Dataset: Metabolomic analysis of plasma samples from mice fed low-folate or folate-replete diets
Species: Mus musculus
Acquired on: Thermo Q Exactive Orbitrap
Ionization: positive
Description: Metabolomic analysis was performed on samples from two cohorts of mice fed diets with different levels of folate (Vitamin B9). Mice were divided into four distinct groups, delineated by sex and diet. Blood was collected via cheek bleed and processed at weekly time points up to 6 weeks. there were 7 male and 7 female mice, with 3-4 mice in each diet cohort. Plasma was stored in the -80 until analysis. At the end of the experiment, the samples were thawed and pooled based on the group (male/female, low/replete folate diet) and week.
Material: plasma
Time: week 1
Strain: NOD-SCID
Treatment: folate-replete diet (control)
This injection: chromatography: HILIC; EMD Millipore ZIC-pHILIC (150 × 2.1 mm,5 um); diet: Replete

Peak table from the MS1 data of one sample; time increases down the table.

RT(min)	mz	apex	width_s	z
6.15	145.985	2.8e5	29	-
6.15	428.204	2.8e5	23	-
6.15	118.094	2.6e5	18	-
6.15	332.096	2.6e5	20	-
6.15	873.116	2.4e5	7	-
6.15	156.077	2.3e5	18	-
6.15	123.964	2.2e5	60	-
6.15	87.093	2.1e5	12	-
6.15	537.169	2.1e5	8	-
6.15	80.049	1.8e5	26	-
6.15	156.138	1.7e5	26	-
6.15	115.075	1.5e5	28	-
6.15	128.071	1.5e5	30	-
6.15	135.143	1.4e5	18	-
6.15	106.086	1.3e5	14	-
6.17	212.091	8.3e5	5	-
6.17	138.043	8.0e5	18	-
6.17	873.785	5.8e5	11	1
6.17	874.453	5.4e5	14	3
6.17	840.733	2.6e5	22	-
6.17	92.732	1.8e5	41	-
6.17	842.402	1.6e5	15	-
6.17	184.070	1.4e5	11	-
6.19	152.128	1.1e6	227	-
6.19	119.083	1.1e6	14	-
6.19	132.096	5.0e5	12	-
6.19	84.620	3.2e5	14	-
6.19	136.022	2.4e5	63	-
6.19	754.286	2.2e5	6	-
6.19	797.586	2.1e5	31	-
6.19	843.069	2.0e5	35	-
6.19	794.602	1.9e5	27	-
6.19	731.605	1.7e5	9	-
6.19	138.122	1.4e5	12	-
6.19	133.108	1.4e5	14	-
6.19	92.731	1.1e5	48	-
6.21	559.150	1.1e6	12	1
6.21	747.271	6.5e5	18	-
6.21	159.028	3.3e5	21	-
6.21	792.588	2.0e5	15	-
